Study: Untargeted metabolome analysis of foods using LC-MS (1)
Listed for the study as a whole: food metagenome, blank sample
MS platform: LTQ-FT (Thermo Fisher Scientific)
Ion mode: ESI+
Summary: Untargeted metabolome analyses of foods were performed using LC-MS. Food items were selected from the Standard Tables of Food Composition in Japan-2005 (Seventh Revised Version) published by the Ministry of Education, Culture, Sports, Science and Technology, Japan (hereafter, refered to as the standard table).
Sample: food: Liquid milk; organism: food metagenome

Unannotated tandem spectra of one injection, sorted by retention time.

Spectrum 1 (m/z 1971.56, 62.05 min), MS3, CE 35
1745.1592 40
1836.7554 14
1843.1731 16
1877.8264 100
1883.6062 43
1903.0862 32
1906.2874 28
1907.6819 15
1914.3843 42
1916.0974 16
1920.6438 16
1938.2957 20
1940.5657 25
1944.1909 29
1953.7642 34
1961.4902 21
1965.4709 68
1966.1719 31

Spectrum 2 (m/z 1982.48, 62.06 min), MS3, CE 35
1844.8367 15
1865.1208 7
1867.2725 25
1906.6790 5
1914.0754 18
1916.5940 7
1921.2776 100
1923.6135 49
1929.1433 6
1931.9749 13
1939.9319 44
1950.8855 14
1953.0632 5
1957.0564 7
1967.8557 8
1969.9460 7
1973.3193 10
1974.5620 7

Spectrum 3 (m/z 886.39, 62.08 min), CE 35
342.1271 18
492.8457 41
493.5688 15
497.7343 20
585.6281 28
606.8574 16
622.8867 35
626.7489 37
649.8587 21
703.7536 100
704.7154 60
706.4831 25
724.9488 26
741.7868 17
746.3799 42
762.6207 22
860.0733 74
872.6010 18

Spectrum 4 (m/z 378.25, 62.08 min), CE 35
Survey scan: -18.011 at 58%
125.0604 14
134.9613 11
162.9794 11
167.2046 7
168.9633 9
177.2122 16
185.0251 16
193.2181 31
200.9720 13
249.2605 9
257.7362 10
288.9325 35
328.2859 16
329.1596 12
334.2635 22
357.0622 7
360.2281 100
361.1993 21

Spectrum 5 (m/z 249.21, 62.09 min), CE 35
100.9248 5
137.0120 2
172.9863 100
174.8355 13
202.9455 3
229.0831 4
231.2376 5

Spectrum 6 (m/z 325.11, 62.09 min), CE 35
212.0733 3
268.1535 100
269.1406 72
289.0547 8
307.3130 14

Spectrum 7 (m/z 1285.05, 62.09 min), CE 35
451.4010 8
980.3232 9
1015.4117 16
1091.5250 15
1143.4436 60
1225.4397 100
1234.4583 58

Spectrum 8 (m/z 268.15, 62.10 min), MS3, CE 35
212.0705 100
252.1496 9

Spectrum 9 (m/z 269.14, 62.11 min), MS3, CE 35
122.0735 2
212.8734 100

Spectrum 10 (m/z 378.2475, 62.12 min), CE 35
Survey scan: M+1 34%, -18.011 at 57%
123.0824 8
144.8388 9
151.0751 8
161.1273 16
165.1241 7
166.9235 14
169.0765 13
179.0110 26
182.8528 8
189.1820 7
227.0845 8
288.8506 7
297.2795 9
326.9799 13
329.1226 10
342.8712 55
360.1973 100
361.1285 16

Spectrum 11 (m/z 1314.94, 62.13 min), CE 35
825.4033 5
996.6876 5
1100.0585 5
1151.7985 4
1171.1562 2
1230.3942 6
1258.4614 4
1281.6763 13
1282.6383 14
1289.0344 100
1289.9597 5
1296.3059 13

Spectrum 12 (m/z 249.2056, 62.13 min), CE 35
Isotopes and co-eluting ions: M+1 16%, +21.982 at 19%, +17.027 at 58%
97.0723 3
100.9182 5
116.8933 11
132.9052 3
137.0905 2
158.9535 3
172.9504 100
193.2082 3
231.0472 12

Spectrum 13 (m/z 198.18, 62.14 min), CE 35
80.9923 43
82.9958 100
93.0777 21
95.0009 27
97.0407 56
99.1092 6
106.9644 35
110.9417 22
113.9973 27
121.0072 39
125.0571 82
127.9657 23
140.9317 22
152.0054 20
157.0325 7
161.1738 11
163.1492 17
179.8443 11

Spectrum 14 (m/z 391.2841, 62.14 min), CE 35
127.0259 9
135.1800 13
148.9667 96
150.0512 100
158.8895 10
163.1755 11
195.0139 10
197.0248 16
223.2831 12
278.9615 36
279.9873 75
292.2980 11
343.2764 44
350.8249 32
354.3877 9
357.0417 20
374.3555 73
375.4177 17

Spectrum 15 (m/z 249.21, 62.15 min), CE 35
101.0160 5
114.8511 20
116.9652 8
172.9396 100
174.8042 13
193.1927 3
203.1345 3
221.0228 4
231.0397 12

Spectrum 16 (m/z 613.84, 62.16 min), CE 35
181.0315 42
280.9568 78
303.0647 38
330.1428 26
365.2220 18
425.4333 81
426.3701 85
432.9561 42
471.3381 54
473.2797 59
566.9905 23
570.1913 57
577.0728 33
578.2961 66
594.2187 100
595.2582 98

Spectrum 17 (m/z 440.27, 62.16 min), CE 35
150.1495 13
173.1472 15
189.1396 15
231.9645 21
295.2374 12
342.6992 25
346.2188 13
354.2454 31
369.1472 36
391.4508 41
395.3162 19
399.3318 12
401.3846 25
404.3311 48
419.2190 80
421.6523 23
422.3117 100
431.2947 19

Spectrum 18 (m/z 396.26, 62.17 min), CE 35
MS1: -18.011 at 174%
120.8820 4
183.1983 13
185.0994 6
215.0970 17
238.0160 8
282.2753 3
286.1620 4
300.1684 10
340.6852 9
347.0328 3
352.3032 13
360.3836 19
365.1636 5
378.2697 100
379.2726 58

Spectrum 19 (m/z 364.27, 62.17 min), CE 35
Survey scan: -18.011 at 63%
123.1245 6
170.9711 6
172.9736 5
181.0407 9
202.9636 11
223.1653 6
232.8214 4
291.1602 4
293.2085 11
305.2067 100
307.1562 7
314.3225 7
314.9524 20
328.8172 17
335.3106 4
340.7319 6
346.1812 29
347.1259 72

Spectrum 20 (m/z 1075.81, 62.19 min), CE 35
366.8206 20
441.4125 6
442.1701 23
614.3720 25
725.2313 100
733.2904 28
865.7522 11
866.6379 22
953.3276 83
1046.1252 66

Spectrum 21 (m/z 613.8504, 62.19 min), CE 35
338.3674 72
358.1512 28
381.1420 100
441.0972 24
481.3923 35
486.9154 28
543.2224 81
594.9768 58

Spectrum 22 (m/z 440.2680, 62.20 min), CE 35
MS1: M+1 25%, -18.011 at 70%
146.9247 23
187.0381 20
203.2247 22
264.2452 28
277.2751 37
353.2466 19
367.3007 16
369.0776 33
379.1911 16
386.9781 53
396.4588 16
404.0053 26
405.1511 48
419.2274 78
421.9724 100
423.0345 75
424.2691 15
430.7884 19

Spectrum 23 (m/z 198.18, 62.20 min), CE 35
66.9540 19
68.8843 42
79.0080 21
80.9929 66
82.9560 98
92.9804 40
95.0063 33
96.9508 100
98.0369 19
107.0497 39
111.0019 18
114.1304 39
120.9692 94
125.0435 20
128.0362 58
134.9678 26
180.1128 44
181.2063 16

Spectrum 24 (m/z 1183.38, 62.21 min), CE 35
442.1338 6
602.6958 41
825.8295 10
903.1721 36
915.2910 27
977.4042 8
1097.0574 11
1149.9193 15
1151.4808 9
1159.8396 100
1168.3639 79

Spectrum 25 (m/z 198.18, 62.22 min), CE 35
69.0214 36
81.0125 34
82.9708 76
85.9480 52
92.9539 36
95.0356 36
97.0121 100
100.0706 22
106.9925 28
110.9236 29
121.0941 56
128.0622 71
138.0408 24
156.0576 20
163.0507 22
180.0680 62
181.1342 33
186.0800 26

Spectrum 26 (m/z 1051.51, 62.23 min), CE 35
686.5674 100
892.5522 10
972.4921 20
1022.4669 18

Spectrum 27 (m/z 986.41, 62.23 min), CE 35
512.3256 52
655.3945 18
743.5140 21
754.5335 100
825.5168 96
828.3741 19
829.5605 23
864.7196 16
875.5653 33
900.5559 27
941.6268 49
949.2819 26
954.6438 24
955.5239 73
960.4551 50
961.7957 16
967.6254 29
968.9103 59

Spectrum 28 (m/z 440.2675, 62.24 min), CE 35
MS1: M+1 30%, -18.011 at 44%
172.9011 47
244.7498 49
255.9655 23
259.9165 63
346.3627 21
379.3631 100
386.8533 58
395.2791 47
408.1475 20
423.1404 53

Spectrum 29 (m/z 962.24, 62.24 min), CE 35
695.1536 13
748.7379 16
943.6976 100

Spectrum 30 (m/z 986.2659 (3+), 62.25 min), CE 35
965.4326 10
1033.8857 16
1034.6310 14
1851.4500 11
1887.1570 44
1916.1613 29
1919.8029 22
1920.7316 19
1930.9779 16
1946.0095 58
1947.3523 40
1958.8971 12
1966.0667 23
1985.5121 15
1990.6169 100
1994.9906 59
1998.5833 21
1999.4537 14

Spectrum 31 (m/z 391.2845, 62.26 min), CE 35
138.9091 11
148.9334 100
150.0871 18
154.9237 10
159.0647 11
163.0804 8
166.8890 30
167.9992 22
239.0591 8
261.0728 31
278.9165 58
280.0616 49
305.1949 8
307.2941 10
343.2909 28
357.1963 22
374.2130 21
375.2512 16

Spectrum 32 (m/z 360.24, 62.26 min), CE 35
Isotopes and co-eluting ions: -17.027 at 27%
135.0560 12
151.0617 13
191.0963 11
231.2242 10
235.2604 16
247.0844 11
249.1056 12
253.0643 22
265.1428 10
267.7739 16
271.3404 23
280.8712 23
288.9492 38
324.8117 24
326.1092 14
328.9736 13
342.3368 100
343.0432 34

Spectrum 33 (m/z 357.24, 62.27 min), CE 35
122.9338 2
245.1114 3
269.2365 2
283.2542 3
315.9866 4
321.1898 8
321.8110 3
339.2106 100

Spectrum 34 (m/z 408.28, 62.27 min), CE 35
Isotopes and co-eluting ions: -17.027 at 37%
171.0772 8
222.1931 17
255.0876 9
263.0703 9
264.9718 7
316.3339 7
336.9196 12
340.7859 10
354.4062 23
355.1684 7
359.1972 34
371.8921 24
373.2320 5
377.1497 8
388.0541 25
390.3516 68
391.2044 100
399.1243 13

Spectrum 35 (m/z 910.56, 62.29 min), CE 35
495.8795 28
519.1092 13
525.6107 13
547.7676 22
592.1215 14
653.7868 31
656.4185 32
742.3923 19
754.5011 32
771.7450 76
784.7360 16
835.9617 100
849.6499 52
851.9965 44
857.5118 29
889.2842 43
893.6575 25
894.4751 15

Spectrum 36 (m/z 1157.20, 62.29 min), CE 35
587.6244 8
624.3353 12
725.5665 14
824.9750 17
898.8989 36
1094.5374 4
1110.6251 88
1122.0638 83
1136.9578 97
1137.9897 100
1140.1033 31

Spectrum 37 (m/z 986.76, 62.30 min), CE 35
548.5837 25
571.3547 23
676.3624 28
725.4996 48
786.9658 19
847.0919 54
853.0245 19
870.3090 49
900.3973 19
917.7416 25
921.6080 22
930.5364 46
943.4001 20
959.4305 84
964.0264 40
965.8333 79
969.2714 34
970.5417 100

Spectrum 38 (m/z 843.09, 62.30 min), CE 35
279.2006 68
724.6220 100
799.7327 41
824.1907 28
825.2372 66
832.9160 29

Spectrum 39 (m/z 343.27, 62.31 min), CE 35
161.0850 3
213.1586 2
247.3083 12
287.1263 4
297.8916 2
299.2674 2
307.2436 5
324.7498 10
325.3537 100

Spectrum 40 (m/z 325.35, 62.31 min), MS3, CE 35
109.1773 12
123.0054 7
136.6141 17
141.0135 3
150.8034 7
165.1003 6
169.0895 11
182.9330 16
196.2316 8
224.9680 13
228.9045 6
243.2553 5
247.2093 43
252.1187 8
257.0682 6
266.1122 6
267.4106 5
307.2024 100

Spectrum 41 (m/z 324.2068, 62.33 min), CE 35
212.0966 3
268.0934 100

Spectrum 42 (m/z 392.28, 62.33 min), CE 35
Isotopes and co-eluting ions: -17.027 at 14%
148.9413 96
149.9533 52
166.8425 28
175.2239 17
211.0140 22
225.0698 25
251.2432 17
255.1249 11
301.0016 11
301.9105 24
308.3591 15
320.1194 30
322.9830 12
328.8343 12
342.2890 12
343.2442 50
349.3521 31
374.3946 100

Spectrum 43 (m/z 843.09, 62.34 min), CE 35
798.8613 37
802.6145 100

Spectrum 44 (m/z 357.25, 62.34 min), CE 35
245.0237 4
269.1624 2
314.2570 5
315.8667 10
321.1765 6
339.2470 100

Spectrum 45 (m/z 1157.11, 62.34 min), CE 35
1097.6462 100
1134.3949 46

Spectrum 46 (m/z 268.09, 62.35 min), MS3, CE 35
212.0386 100
252.1741 6

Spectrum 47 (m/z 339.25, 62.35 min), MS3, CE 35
104.9076 3
121.0866 2
149.0768 7
161.2221 2
173.1763 2
177.3141 2
199.2218 3
213.1493 2
229.2980 3
235.4062 2
239.3623 3
245.4318 10
297.3527 12
301.4394 3
303.2928 7
311.4713 3
321.2937 100

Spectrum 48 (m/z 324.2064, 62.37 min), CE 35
212.1137 3
268.1678 100

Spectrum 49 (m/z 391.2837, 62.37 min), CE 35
136.8493 14
148.9669 100
150.0168 49
151.0959 16
167.0020 59
184.9636 17
260.9558 15
280.0588 49
290.9020 14
329.2654 14
335.9564 17
343.1270 73
356.3029 28
357.2413 18
364.4473 30
374.1678 79
375.2446 41
384.1128 18

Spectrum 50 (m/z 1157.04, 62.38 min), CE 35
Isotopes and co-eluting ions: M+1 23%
343.3569 9
673.7333 37
912.8583 50
968.2195 71
999.2778 18
1026.9174 26
1094.7306 9
1123.0938 83
1133.2903 100
1139.4229 42

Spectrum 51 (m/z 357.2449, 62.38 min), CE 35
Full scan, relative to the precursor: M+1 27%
245.3067 5
316.0100 3
320.0509 3
321.1230 7
338.7066 6
339.3240 100

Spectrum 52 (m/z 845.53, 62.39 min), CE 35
333.3836 15
364.3019 18
567.2218 22
580.5760 50
587.1688 100
594.2557 100
637.0759 56
678.5192 22
709.4366 18
749.7019 29
770.8488 47
787.8884 42
807.3727 40
818.4301 96
825.1509 18
826.4371 25
827.3154 17
842.8122 62

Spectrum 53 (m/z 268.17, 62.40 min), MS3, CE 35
212.0710 100
252.1825 7

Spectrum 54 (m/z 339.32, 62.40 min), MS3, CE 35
97.2044 3
124.9688 5
143.0127 4
173.0634 5
177.0831 7
198.8539 4
212.8797 7
229.3242 6
245.1988 19
259.2098 7
267.4019 5
269.3124 3
282.9809 7
297.1884 7
303.2811 10
311.1939 6
321.3674 100

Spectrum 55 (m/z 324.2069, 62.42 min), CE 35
212.1642 3
268.1398 100

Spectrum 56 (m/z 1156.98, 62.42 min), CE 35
374.3054 18
398.7734 15
523.1768 31
731.8042 21
876.3556 17
1029.6393 100
1031.5500 17
1069.2993 20
1100.7302 28

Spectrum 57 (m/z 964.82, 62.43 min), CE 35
332.2767 9
625.6107 11
656.6484 7
733.5054 4
791.0933 62
797.2311 4
808.7222 40
814.7291 8
832.4416 100
876.5855 4
899.9332 12
911.3046 20
931.7473 7
939.6895 24
942.2861 21
946.3515 8
947.5356 5

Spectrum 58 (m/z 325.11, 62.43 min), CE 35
268.1711 95
269.2604 100
279.2050 3
288.9540 7
307.2520 19

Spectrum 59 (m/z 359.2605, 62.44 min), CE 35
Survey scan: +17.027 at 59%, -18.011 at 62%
135.0169 22
207.0277 38
217.1956 19
219.1349 19
230.9761 26
243.2707 36
249.0420 30
254.9661 23
275.2021 20
289.1660 44
310.7788 42
314.3037 34
324.2623 27
324.9149 98
328.9085 37
338.8103 34
342.2888 100
342.9921 84

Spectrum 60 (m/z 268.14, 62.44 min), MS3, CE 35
212.0733 100
252.0988 5

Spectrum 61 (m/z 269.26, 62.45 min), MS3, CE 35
212.0406 32
213.1096 100
253.1097 3

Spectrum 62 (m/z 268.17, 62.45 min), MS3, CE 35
212.0290 100
252.2927 7

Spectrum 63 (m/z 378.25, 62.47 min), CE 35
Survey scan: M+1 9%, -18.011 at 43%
126.9284 12
137.1158 33
141.0130 21
147.0294 15
149.0823 65
159.1266 24
161.0388 23
181.0290 15
191.0678 16
201.0258 14
208.2150 11
277.0938 14
288.9935 12
310.8738 14
328.6732 27
347.0562 16
359.9629 100
360.8111 79

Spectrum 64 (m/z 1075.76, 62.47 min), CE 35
448.3683 72
757.4091 100
791.7897 81
1004.1760 70
1058.4688 69

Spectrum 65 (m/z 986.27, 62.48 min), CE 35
576.4942 24
658.8367 38
731.0375 38
793.4574 29
865.1881 55
867.9369 42
883.2297 28
897.4316 25
907.0532 20
912.8732 91
921.5020 29
928.2255 66
937.7902 81
943.2261 84
958.4543 21
959.5721 46
969.3837 100
977.1132 34

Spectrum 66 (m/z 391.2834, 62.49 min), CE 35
123.0906 10
148.8582 33
149.9917 56
166.9304 95
170.8569 12
175.0858 35
177.1899 11
258.2766 15
261.1521 47
266.0165 11
278.8472 83
280.0459 100
320.0190 22
343.1932 22
354.1366 11
357.1819 19
361.0942 20
361.8417 11

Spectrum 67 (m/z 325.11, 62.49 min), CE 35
212.1216 3
213.2181 2
268.1345 100
269.2255 64
278.8428 2
288.9230 5
307.2709 11

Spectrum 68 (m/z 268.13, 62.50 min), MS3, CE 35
183.0482 3
212.0879 100
213.1472 3
252.1891 7

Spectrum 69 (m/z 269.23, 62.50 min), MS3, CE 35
212.1077 24
213.1332 100
252.8999 12

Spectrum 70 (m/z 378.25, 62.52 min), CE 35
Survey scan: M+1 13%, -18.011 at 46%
126.9685 7
139.0830 10
144.9485 12
171.0767 18
213.0230 12
219.1204 11
221.0171 8
249.2356 15
284.9070 12
288.7656 17
297.2760 12
311.2599 14
315.3304 9
342.1511 18
342.9737 48
347.2085 10
359.9189 35
360.9536 100

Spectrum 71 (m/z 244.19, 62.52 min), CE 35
226.1192 100
226.9825 2

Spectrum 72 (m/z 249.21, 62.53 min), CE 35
122.0587 2
170.8030 3
173.0067 100
175.0204 7
202.9203 2
231.0568 8

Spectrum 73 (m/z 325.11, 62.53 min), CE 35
153.1283 2
162.9824 3
197.1329 5
216.8890 3
228.9046 2
265.2688 5
268.2505 76
269.1849 100
270.7843 6
280.1657 3
288.8015 11
297.0758 3
307.2480 16

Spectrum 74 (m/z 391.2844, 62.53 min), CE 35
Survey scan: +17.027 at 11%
128.9799 11
141.0879 14
148.9534 77
150.0824 31
166.9609 73
173.0941 11
189.1786 9
197.1657 10
213.0560 9
279.0773 41
280.1141 82
325.3408 12
342.7707 9
351.0471 9
356.2059 25
362.2215 19
374.2996 100
375.2049 10
